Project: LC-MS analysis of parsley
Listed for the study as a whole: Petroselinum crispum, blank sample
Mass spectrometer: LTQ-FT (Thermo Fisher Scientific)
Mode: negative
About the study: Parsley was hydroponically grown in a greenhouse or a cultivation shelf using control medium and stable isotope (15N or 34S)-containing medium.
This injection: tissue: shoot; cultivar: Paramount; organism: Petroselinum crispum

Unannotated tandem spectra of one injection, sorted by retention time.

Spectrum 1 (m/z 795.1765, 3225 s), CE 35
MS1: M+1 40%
big peaks (over 40%): 751.310
small peaks (up to 10%): 475.654, 587.205, 587.953, 595.712, 651.390, 655.169, 674.412, 709.499, 720.165, 722.140, 750.174, 762.272, 777.346

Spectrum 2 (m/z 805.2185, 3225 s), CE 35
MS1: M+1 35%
big peaks (over 40%): 761.378
mid-size peaks (10 to 40%): 760.476

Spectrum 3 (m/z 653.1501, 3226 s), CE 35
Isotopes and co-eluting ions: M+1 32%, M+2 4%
big peaks (over 40%): 299.211, 353.219
mid-size peaks (10 to 40%): 285.062
small peaks (up to 10%): 191.010, 209.083, 251.145, 271.065, 284.082, 339.214, 367.228, 447.176, 461.277, 634.869

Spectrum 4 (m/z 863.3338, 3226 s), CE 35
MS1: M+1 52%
big peaks (over 40%): 269.050, 545.218, 563.335, 845.395
mid-size peaks (10 to 40%): 593.440, 803.413
small peaks (up to 10%): 255.291, 257.272, 311.157, 317.237, 431.299, 575.382, 818.285, 819.353

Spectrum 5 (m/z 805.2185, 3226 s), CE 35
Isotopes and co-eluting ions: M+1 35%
big peaks (over 40%): 761.276
small peaks (up to 10%): 762.307, 787.334

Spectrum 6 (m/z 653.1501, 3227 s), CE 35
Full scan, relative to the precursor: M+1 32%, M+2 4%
big peaks (over 40%): 299.149, 353.151
mid-size peaks (10 to 40%): 285.089, 300.103, 354.156
small peaks (up to 10%): 191.050, 209.160, 271.191, 284.055, 286.148, 339.146, 447.266, 461.266, 462.272

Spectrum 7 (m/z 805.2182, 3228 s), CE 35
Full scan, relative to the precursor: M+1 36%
big peaks (over 40%): 761.255

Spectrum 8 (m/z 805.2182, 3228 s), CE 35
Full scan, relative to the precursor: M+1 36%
big peaks (over 40%): 761.269
small peaks (up to 10%): 762.288, 788.513

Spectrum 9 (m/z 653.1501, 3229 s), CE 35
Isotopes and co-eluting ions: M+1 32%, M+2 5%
big peaks (over 40%): 299.111, 353.159
mid-size peaks (10 to 40%): 285.077, 300.173, 354.141
small peaks (up to 10%): 190.937, 209.034, 271.200, 284.102, 286.140, 339.146, 447.158, 461.228, 462.202

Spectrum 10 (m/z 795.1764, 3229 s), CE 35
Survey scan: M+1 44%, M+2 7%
big peaks (over 40%): 751.227
mid-size peaks (10 to 40%): 750.603
small peaks (up to 10%): 546.323, 651.563, 693.492, 705.319, 709.291, 732.584, 733.498, 759.351, 763.628, 764.702, 776.386, 777.315

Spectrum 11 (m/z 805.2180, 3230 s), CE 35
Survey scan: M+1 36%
big peaks (over 40%): 761.215, 762.383
small peaks (up to 10%): 448.288, 516.472, 587.737, 625.422, 627.499, 629.346, 703.276, 742.658, 744.181, 759.393, 766.013, 787.497

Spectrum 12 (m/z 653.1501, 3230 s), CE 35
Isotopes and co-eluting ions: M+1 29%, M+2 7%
big peaks (over 40%): 299.110, 353.165, 354.169
mid-size peaks (10 to 40%): 285.117, 300.228
small peaks (up to 10%): 190.955, 208.955, 284.039, 286.220, 339.022, 447.311, 448.224, 461.212, 462.216

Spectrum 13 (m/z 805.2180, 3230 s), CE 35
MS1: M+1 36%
big peaks (over 40%): 762.303, 763.343
mid-size peaks (10 to 40%): 761.614, 788.479, 789.467
small peaks (up to 10%): 589.427, 602.746, 607.502, 663.411, 717.186, 721.519, 725.778, 744.603, 759.440

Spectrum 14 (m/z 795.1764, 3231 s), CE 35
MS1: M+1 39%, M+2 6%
big peaks (over 40%): 751.193
small peaks (up to 10%): 415.041, 514.475, 581.626, 615.271, 619.393, 632.898, 651.428, 671.457, 693.499, 762.456, 763.101, 776.192, 777.344

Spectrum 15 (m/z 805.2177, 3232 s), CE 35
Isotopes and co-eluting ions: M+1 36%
big peaks (over 40%): 762.432, 763.314
mid-size peaks (10 to 40%): 603.431, 721.081, 759.343, 761.731
small peaks (up to 10%): 314.891, 587.474, 606.340, 631.389, 703.462, 714.899, 788.622, 789.277

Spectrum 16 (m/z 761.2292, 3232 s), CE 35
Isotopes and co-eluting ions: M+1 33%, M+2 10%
big peaks (over 40%): 587.232
mid-size peaks (10 to 40%): 605.256
small peaks (up to 10%): 269.035, 473.286, 701.224, 719.312, 743.223

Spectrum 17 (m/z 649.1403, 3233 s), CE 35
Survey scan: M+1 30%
big peaks (over 40%): 473.443, 584.492, 605.270, 631.631
mid-size peaks (10 to 40%): 411.173, 438.205, 474.108, 500.257, 558.672, 560.456, 573.427, 588.412, 613.218, 615.339

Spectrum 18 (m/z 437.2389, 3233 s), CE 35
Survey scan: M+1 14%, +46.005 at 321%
big peaks (over 40%): 305.184
mid-size peaks (10 to 40%): 161.008
small peaks (up to 10%): 159.016, 229.176, 233.156, 293.272, 419.320

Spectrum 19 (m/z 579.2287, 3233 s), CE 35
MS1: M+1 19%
big peaks (over 40%): 447.340, 535.234, 560.760, 561.484
mid-size peaks (10 to 40%): 175.111, 193.045, 299.230, 399.384, 417.213, 435.327, 444.293, 453.799, 459.328, 463.422

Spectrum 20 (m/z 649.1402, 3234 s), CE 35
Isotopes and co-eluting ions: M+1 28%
big peaks (over 40%): 588.090, 589.285, 604.229, 607.415, 630.647, 631.494
mid-size peaks (10 to 40%): 441.257, 467.250, 473.298, 499.230, 544.378, 551.462, 606.398, 617.421

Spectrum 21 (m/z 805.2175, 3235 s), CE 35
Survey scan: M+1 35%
big peaks (over 40%): 762.274, 763.397
small peaks (up to 10%): 315.081, 501.248, 589.100, 603.471, 626.422, 706.999, 721.355, 759.433, 774.465, 784.938, 788.301, 789.329

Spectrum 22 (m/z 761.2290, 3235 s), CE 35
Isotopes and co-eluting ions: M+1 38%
big peaks (over 40%): 587.278
mid-size peaks (10 to 40%): 605.261
small peaks (up to 10%): 269.156, 473.259, 701.340, 719.353, 743.232

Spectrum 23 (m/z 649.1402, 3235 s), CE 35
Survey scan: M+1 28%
big peaks (over 40%): 473.482, 631.383
mid-size peaks (10 to 40%): 343.199, 472.431, 474.479, 528.302, 563.362, 578.521, 589.384, 590.382, 603.563, 605.487, 608.228, 632.809

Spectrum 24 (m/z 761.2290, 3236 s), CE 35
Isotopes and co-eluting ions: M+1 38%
big peaks (over 40%): 587.282, 588.263
mid-size peaks (10 to 40%): 605.259, 606.266
small peaks (up to 10%): 269.104, 270.150, 473.249, 491.267, 701.286, 702.345, 719.295, 720.390, 743.319

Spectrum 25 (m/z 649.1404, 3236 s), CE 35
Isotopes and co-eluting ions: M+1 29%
big peaks (over 40%): 299.126, 473.341, 481.203, 499.269, 587.336, 589.567, 604.907, 607.232, 630.341
mid-size peaks (10 to 40%): 368.008, 468.116, 479.314, 505.059, 631.474

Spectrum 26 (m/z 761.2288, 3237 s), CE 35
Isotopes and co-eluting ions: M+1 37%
big peaks (over 40%): 587.253
mid-size peaks (10 to 40%): 605.260
small peaks (up to 10%): 269.076, 473.335, 701.257, 719.396, 743.469

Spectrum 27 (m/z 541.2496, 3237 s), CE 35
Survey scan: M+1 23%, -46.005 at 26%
big peaks (over 40%): 226.887, 481.537, 482.768, 523.215, 532.272
mid-size peaks (10 to 40%): 164.973, 293.065, 349.303, 425.165, 495.432, 497.130, 505.687, 529.902, 531.554

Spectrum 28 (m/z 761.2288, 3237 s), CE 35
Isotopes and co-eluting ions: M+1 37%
big peaks (over 40%): 587.288, 588.273
mid-size peaks (10 to 40%): 605.278, 606.269
small peaks (up to 10%): 269.062, 270.228, 473.262, 474.354, 701.334, 702.401, 719.246, 720.376, 744.399

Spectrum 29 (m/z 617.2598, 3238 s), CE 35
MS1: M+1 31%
big peaks (over 40%): 599.318
mid-size peaks (10 to 40%): 557.406
small peaks (up to 10%): 269.136, 301.271, 555.475, 573.529, 581.450

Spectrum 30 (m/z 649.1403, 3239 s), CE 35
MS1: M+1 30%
big peaks (over 40%): 472.373, 473.305, 604.815, 630.334
mid-size peaks (10 to 40%): 437.280, 441.352, 494.927, 499.073, 520.606, 604.025, 606.984, 628.475, 631.285, 632.942

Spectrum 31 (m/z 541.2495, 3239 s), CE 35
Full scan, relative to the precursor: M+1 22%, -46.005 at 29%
big peaks (over 40%): 333.379, 393.349, 453.372, 523.203
mid-size peaks (10 to 40%): 281.992, 360.155, 399.296, 405.446, 465.225, 479.510, 485.167, 494.750, 505.551, 509.310

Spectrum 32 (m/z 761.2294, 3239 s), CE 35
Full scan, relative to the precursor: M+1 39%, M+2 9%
big peaks (over 40%): 587.291, 588.263
mid-size peaks (10 to 40%): 605.248, 606.232
small peaks (up to 10%): 269.101, 270.100, 473.301, 474.334, 491.277, 701.333, 702.366, 719.300, 720.234, 743.353

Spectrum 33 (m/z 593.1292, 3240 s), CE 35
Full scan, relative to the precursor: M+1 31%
big peaks (over 40%): 285.061
mid-size peaks (10 to 40%): 447.183
small peaks (up to 10%): 255.088, 284.004, 299.151, 307.198, 399.250, 587.394

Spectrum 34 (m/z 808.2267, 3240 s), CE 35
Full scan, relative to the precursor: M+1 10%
big peaks (over 40%): 763.362, 764.330
mid-size peaks (10 to 40%): 759.433, 760.384, 762.636, 785.102, 790.328
small peaks (up to 10%): 475.312, 587.374, 631.462, 644.566, 645.255, 761.414, 789.483

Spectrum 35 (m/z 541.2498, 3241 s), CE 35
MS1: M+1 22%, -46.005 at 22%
big peaks (over 40%): 363.385, 373.180, 375.976, 417.469, 453.093, 461.468, 462.461, 483.331, 484.142, 497.449, 511.188, 523.252, 524.316, 527.393

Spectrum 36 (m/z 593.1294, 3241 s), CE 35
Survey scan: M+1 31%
big peaks (over 40%): 285.056
mid-size peaks (10 to 40%): 447.125
small peaks (up to 10%): 255.075, 257.132, 284.011, 299.106, 307.094, 399.248, 587.210

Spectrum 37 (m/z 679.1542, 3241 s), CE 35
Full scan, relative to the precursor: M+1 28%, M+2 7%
big peaks (over 40%): 503.393
mid-size peaks (10 to 40%): 635.329, 647.365, 660.113, 661.405
small peaks (up to 10%): 327.378, 339.106, 502.140, 504.038, 527.150, 616.569, 619.475, 634.409, 642.355

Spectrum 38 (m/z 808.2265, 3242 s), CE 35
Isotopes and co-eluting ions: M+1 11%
big peaks (over 40%): 764.284
mid-size peaks (10 to 40%): 519.224, 762.853, 776.517, 790.342
small peaks (up to 10%): 604.237, 625.396, 635.467, 662.389, 741.292, 759.354, 760.484, 780.581, 789.675

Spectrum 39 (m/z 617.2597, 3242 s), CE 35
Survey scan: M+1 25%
big peaks (over 40%): 599.472
mid-size peaks (10 to 40%): 557.294, 598.823
small peaks (up to 10%): 235.174, 267.142, 269.023, 299.136, 308.231, 485.072, 509.228, 555.323, 573.326, 581.287, 587.128

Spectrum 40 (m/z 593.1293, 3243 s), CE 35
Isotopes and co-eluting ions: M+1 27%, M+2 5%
big peaks (over 40%): 285.078
mid-size peaks (10 to 40%): 447.281
small peaks (up to 10%): 255.135, 257.184, 283.222, 284.240, 299.195, 307.193, 399.179, 429.276, 587.380

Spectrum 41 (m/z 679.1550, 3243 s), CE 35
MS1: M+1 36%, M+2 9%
big peaks (over 40%): 503.474
mid-size peaks (10 to 40%): 502.434, 618.421, 635.454, 646.354, 660.335, 661.382
small peaks (up to 10%): 341.387, 399.217, 429.157, 483.173, 586.364, 637.394, 642.492

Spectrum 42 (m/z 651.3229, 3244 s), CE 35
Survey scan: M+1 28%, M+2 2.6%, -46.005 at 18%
big peaks (over 40%): 475.394
mid-size peaks (10 to 40%): 633.440
small peaks (up to 10%): 457.429, 589.397, 591.380

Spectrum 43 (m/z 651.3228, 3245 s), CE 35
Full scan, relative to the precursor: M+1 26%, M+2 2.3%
big peaks (over 40%): 475.380
mid-size peaks (10 to 40%): 633.462
small peaks (up to 10%): 457.412, 589.499, 591.452, 607.325

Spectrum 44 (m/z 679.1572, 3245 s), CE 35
big peaks (over 40%): 503.434, 635.243
mid-size peaks (10 to 40%): 502.417, 556.305, 628.551, 646.420, 647.356, 660.483, 661.504
small peaks (up to 10%): 586.463, 588.396, 603.349, 607.250, 617.470

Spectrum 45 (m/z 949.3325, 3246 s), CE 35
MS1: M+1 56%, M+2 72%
big peaks (over 40%): 905.397
small peaks (up to 10%): 269.232, 564.313, 587.204, 605.251, 888.523, 889.333, 904.410, 916.400, 919.764, 930.589, 931.533

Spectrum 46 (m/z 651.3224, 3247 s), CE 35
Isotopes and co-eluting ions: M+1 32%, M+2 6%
big peaks (over 40%): 475.338
mid-size peaks (10 to 40%): 633.349
small peaks (up to 10%): 457.413, 571.550, 589.383, 591.471, 607.390

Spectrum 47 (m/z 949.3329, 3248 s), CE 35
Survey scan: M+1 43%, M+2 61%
big peaks (over 40%): 905.411
mid-size peaks (10 to 40%): 587.327, 904.678
small peaks (up to 10%): 473.384, 563.345, 605.225, 863.366, 887.354, 889.287, 930.581, 931.479

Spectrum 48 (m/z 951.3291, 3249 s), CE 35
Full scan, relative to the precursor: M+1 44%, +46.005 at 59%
big peaks (over 40%): 433.216, 906.382
mid-size peaks (10 to 40%): 299.180, 907.363
small peaks (up to 10%): 284.198, 295.072, 355.178, 397.306, 427.205, 587.157, 588.202, 890.565, 932.435, 933.329

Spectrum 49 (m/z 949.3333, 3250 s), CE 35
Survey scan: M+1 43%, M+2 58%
big peaks (over 40%): 905.360
small peaks (up to 10%): 361.378, 587.316, 605.229, 757.384, 887.401, 889.408, 906.031, 929.890, 930.908, 931.521

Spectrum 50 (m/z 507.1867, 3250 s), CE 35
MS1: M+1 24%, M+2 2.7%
big peaks (over 40%): 163.022, 199.056, 241.126, 283.129, 343.132
mid-size peaks (10 to 40%): 155.019, 223.160, 253.126, 461.216, 471.211
small peaks (up to 10%): 195.096, 213.201, 460.459, 462.458

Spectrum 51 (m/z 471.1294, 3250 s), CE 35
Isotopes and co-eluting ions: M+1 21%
big peaks (over 40%): 163.061, 307.111, 369.246, 427.364
small peaks (up to 10%): 145.056, 215.210, 289.152, 383.340, 387.338, 424.384, 435.168

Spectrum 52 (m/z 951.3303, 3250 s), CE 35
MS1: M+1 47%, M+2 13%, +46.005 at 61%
big peaks (over 40%): 433.214, 906.414
small peaks (up to 10%): 284.157, 295.113, 299.180, 355.070, 397.231, 427.167, 516.993, 588.322, 888.254, 907.445, 932.471, 933.552

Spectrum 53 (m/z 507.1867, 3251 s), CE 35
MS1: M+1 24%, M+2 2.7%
big peaks (over 40%): 465.149, 471.119
mid-size peaks (10 to 40%): 163.065, 163.946, 199.000, 200.142, 242.210, 284.053, 343.285, 344.223, 345.178, 377.273, 463.154
small peaks (up to 10%): 241.240

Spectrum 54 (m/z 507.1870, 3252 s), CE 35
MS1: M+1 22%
big peaks (over 40%): 163.055, 199.033, 283.165, 343.243
mid-size peaks (10 to 40%): 155.182, 223.100, 241.105, 253.162, 461.376, 471.171
small peaks (up to 10%): 195.126, 213.034, 255.165, 444.460

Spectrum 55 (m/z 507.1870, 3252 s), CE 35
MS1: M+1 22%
big peaks (over 40%): 199.101, 465.169
mid-size peaks (10 to 40%): 163.022, 200.106, 241.159, 242.145, 283.093, 284.135, 344.128, 345.135, 463.062, 464.459, 471.064, 473.281

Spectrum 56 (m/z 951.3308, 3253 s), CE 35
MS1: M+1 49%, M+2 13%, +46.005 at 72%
big peaks (over 40%): 433.206, 906.432
mid-size peaks (10 to 40%): 907.524
small peaks (up to 10%): 284.126, 295.195, 299.193, 355.060, 397.252, 427.136, 457.089, 588.383, 890.337, 932.442

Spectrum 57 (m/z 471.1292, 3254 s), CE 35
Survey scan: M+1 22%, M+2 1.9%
big peaks (over 40%): 162.983, 307.110, 369.257, 427.216
small peaks (up to 10%): 143.019, 144.992, 325.188, 383.184, 387.254, 424.857

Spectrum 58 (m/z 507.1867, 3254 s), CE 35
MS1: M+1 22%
big peaks (over 40%): 162.958, 199.034, 241.083, 283.082, 343.219
mid-size peaks (10 to 40%): 155.106, 253.162, 461.155, 471.142
small peaks (up to 10%): 181.169, 195.186, 237.261, 255.154, 369.048

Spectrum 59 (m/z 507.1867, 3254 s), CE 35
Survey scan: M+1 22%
big peaks (over 40%): 163.023, 199.047, 200.159, 344.178, 465.120, 471.165
mid-size peaks (10 to 40%): 163.989, 200.982, 241.145, 242.208, 283.136, 284.196, 343.227, 345.224

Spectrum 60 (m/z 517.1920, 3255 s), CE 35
big peaks (over 40%): 371.212
mid-size peaks (10 to 40%): 399.265, 435.438, 499.451
small peaks (up to 10%): 209.188, 265.137, 269.072, 287.228, 353.372, 355.035, 455.225, 473.265, 475.251, 497.467

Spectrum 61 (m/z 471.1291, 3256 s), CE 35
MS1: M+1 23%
big peaks (over 40%): 162.997, 307.123, 427.206
mid-size peaks (10 to 40%): 308.145, 369.248, 428.313
small peaks (up to 10%): 144.962, 164.045, 289.162, 325.162, 339.326, 370.245, 383.292

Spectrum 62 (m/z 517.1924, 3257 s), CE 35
big peaks (over 40%): 371.242
mid-size peaks (10 to 40%): 435.354, 499.356
small peaks (up to 10%): 211.086, 253.218, 307.270, 319.327, 337.047, 353.258, 421.244, 473.413, 485.178, 498.381, 502.133

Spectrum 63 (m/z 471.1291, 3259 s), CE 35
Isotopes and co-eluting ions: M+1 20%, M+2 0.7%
big peaks (over 40%): 163.011, 307.154, 427.236
mid-size peaks (10 to 40%): 369.184
small peaks (up to 10%): 145.002, 164.110, 289.174, 308.152, 325.242, 428.253

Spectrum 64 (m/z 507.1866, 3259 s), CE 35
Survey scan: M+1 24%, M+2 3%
big peaks (over 40%): 162.990, 199.063, 283.132, 343.157
mid-size peaks (10 to 40%): 155.051, 241.099, 253.144, 344.189
small peaks (up to 10%): 164.037, 200.131, 242.076, 284.162, 471.092, 472.152

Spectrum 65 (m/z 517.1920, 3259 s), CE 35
big peaks (over 40%): 371.248, 435.335
mid-size peaks (10 to 40%): 205.088, 307.264, 349.659, 499.384
small peaks (up to 10%): 253.031, 265.058, 285.081, 326.862, 420.776, 457.393, 473.511, 498.286

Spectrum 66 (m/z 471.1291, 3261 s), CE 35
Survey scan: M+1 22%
big peaks (over 40%): 162.996, 307.129, 427.201
mid-size peaks (10 to 40%): 308.133
small peaks (up to 10%): 144.993, 164.121, 289.269, 325.156, 369.214, 428.239

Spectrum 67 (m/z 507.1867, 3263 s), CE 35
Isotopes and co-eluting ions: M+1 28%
big peaks (over 40%): 163.030, 199.058, 241.068, 283.100, 343.122
mid-size peaks (10 to 40%): 155.141, 253.097, 344.168
small peaks (up to 10%): 164.043, 200.151, 213.190, 242.188, 255.184, 284.103

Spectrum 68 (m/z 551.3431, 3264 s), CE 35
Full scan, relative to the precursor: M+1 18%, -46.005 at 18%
big peaks (over 40%): 347.131, 491.260, 507.265, 533.423
mid-size peaks (10 to 40%): 174.865, 295.138, 384.245, 389.283, 419.373, 439.537, 505.336, 515.510, 519.183, 531.453

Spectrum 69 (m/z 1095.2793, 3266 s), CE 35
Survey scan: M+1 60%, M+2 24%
big peaks (over 40%): 489.188, 643.107, 919.504, 929.009, 931.723, 1051.325, 1076.590, 1077.572
mid-size peaks (10 to 40%): 308.033, 431.089, 591.579, 954.560, 1037.644, 1050.526

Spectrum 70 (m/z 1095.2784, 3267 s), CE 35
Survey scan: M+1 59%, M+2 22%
big peaks (over 40%): 565.503, 671.448, 734.273, 919.775, 1051.637
mid-size peaks (10 to 40%): 389.250, 599.244, 646.375, 731.249, 901.534, 971.418, 1027.573, 1041.748, 1059.457

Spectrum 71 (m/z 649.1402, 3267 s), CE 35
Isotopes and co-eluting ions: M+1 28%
big peaks (over 40%): 473.431
mid-size peaks (10 to 40%): 474.396
small peaks (up to 10%): 312.982, 403.149, 520.525, 587.479, 588.668, 589.420, 603.583, 604.446, 613.382, 617.263, 631.127, 632.365

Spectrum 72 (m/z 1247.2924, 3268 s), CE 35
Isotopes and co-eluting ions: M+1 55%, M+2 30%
big peaks (over 40%): 688.357, 909.224, 1026.069, 1161.349, 1202.521, 1203.146, 1211.829, 1214.576, 1229.628
mid-size peaks (10 to 40%): 961.342, 986.687, 1157.499, 1166.393, 1216.539

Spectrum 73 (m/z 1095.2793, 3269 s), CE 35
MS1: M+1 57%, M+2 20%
big peaks (over 40%): 563.448, 660.515, 801.423, 919.225, 1022.381, 1028.266
mid-size peaks (10 to 40%): 670.675, 886.555, 919.828, 933.585, 971.519, 1033.792, 1050.168, 1078.138

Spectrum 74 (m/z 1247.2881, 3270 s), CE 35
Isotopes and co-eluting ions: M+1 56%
big peaks (over 40%): 1180.529, 1203.213
mid-size peaks (10 to 40%): 638.481, 683.326, 890.279, 1055.480, 1074.020, 1082.117, 1103.400, 1113.135, 1157.782, 1215.710, 1218.973, 1229.556

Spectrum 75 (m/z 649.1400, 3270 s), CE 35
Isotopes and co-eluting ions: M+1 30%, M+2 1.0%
big peaks (over 40%): 473.406, 474.419
mid-size peaks (10 to 40%): 631.432, 632.503
small peaks (up to 10%): 283.141, 451.117, 452.394, 491.532, 563.312, 587.198, 589.958, 606.351, 614.470, 636.388

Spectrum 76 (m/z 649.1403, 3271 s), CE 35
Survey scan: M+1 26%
big peaks (over 40%): 473.342
mid-size peaks (10 to 40%): 631.361
small peaks (up to 10%): 283.027, 355.118, 455.447, 481.409, 545.648, 583.345, 602.389, 604.153, 605.434, 613.553, 617.514, 630.353

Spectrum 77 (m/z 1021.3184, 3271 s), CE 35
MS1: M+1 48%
big peaks (over 40%): 977.496
mid-size peaks (10 to 40%): 617.550, 845.558, 943.715, 975.147
small peaks (up to 10%): 456.219, 469.095, 582.152, 606.407, 684.374, 844.408, 945.226, 958.233, 973.425

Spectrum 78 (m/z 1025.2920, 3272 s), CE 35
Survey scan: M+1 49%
big peaks (over 40%): 849.355
mid-size peaks (10 to 40%): 565.667, 718.153, 848.425, 980.849, 981.526, 1006.335
small peaks (up to 10%): 663.520, 673.306, 731.464, 741.495, 831.264, 948.594, 978.519

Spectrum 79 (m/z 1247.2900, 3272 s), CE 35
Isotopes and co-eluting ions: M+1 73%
big peaks (over 40%): 1202.803, 1203.464
mid-size peaks (10 to 40%): 564.343, 622.184, 664.358, 713.702, 985.806, 1130.626, 1161.237, 1215.992
small peaks (up to 10%): 519.449, 945.346, 1146.193, 1214.300

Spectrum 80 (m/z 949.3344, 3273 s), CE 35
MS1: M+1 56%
big peaks (over 40%): 905.361, 906.370
small peaks (up to 10%): 309.285, 433.370, 587.355, 605.379, 742.874, 743.634, 757.671, 774.780, 889.467, 918.292, 928.114, 932.609

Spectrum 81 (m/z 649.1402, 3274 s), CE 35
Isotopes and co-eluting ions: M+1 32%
big peaks (over 40%): 473.450
mid-size peaks (10 to 40%): 631.497
small peaks (up to 10%): 355.223, 400.076, 455.398, 472.496, 488.365, 491.447, 529.595, 553.239, 577.307, 587.174, 589.425, 605.648

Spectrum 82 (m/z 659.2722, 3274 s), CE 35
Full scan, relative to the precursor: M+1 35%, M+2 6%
big peaks (over 40%): 536.258
mid-size peaks (10 to 40%): 627.310
small peaks (up to 10%): 504.333, 565.401, 583.377, 609.410, 615.366, 641.366

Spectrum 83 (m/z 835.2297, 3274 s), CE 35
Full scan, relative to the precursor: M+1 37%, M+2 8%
big peaks (over 40%): 791.279

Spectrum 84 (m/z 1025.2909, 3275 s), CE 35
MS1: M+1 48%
big peaks (over 40%): 687.373, 849.330, 980.690
mid-size peaks (10 to 40%): 417.237, 831.564, 981.654, 1007.508
small peaks (up to 10%): 463.315, 484.383, 671.645, 711.631, 717.545, 801.119, 847.792

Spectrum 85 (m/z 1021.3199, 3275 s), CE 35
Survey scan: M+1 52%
big peaks (over 40%): 495.249, 591.334, 1003.483
mid-size peaks (10 to 40%): 518.190, 579.752, 653.578, 785.442, 844.469, 845.572, 862.376, 877.044, 933.591, 977.453, 1001.471

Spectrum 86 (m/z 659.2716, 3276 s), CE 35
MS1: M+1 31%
big peaks (over 40%): 536.223
mid-size peaks (10 to 40%): 504.239
small peaks (up to 10%): 609.258, 615.386, 627.322, 641.345

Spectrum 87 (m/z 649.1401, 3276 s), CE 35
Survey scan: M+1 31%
big peaks (over 40%): 473.347
mid-size peaks (10 to 40%): 631.432
small peaks (up to 10%): 284.062, 313.185, 377.272, 491.379, 543.471, 587.527, 603.106, 604.235, 605.516, 613.475, 617.288, 630.425

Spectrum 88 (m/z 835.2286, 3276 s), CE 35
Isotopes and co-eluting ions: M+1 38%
big peaks (over 40%): 791.263

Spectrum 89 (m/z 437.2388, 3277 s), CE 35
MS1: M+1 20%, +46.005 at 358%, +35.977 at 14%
big peaks (over 40%): 305.224
mid-size peaks (10 to 40%): 160.967
small peaks (up to 10%): 158.969, 233.149, 293.102

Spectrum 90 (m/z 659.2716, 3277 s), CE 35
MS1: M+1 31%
big peaks (over 40%): 536.433, 537.268
mid-size peaks (10 to 40%): 505.340, 628.415
small peaks (up to 10%): 504.303, 584.278, 610.229, 627.797, 630.252, 641.586, 642.400

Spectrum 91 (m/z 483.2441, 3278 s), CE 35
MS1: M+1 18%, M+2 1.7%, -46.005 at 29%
big peaks (over 40%): 437.259
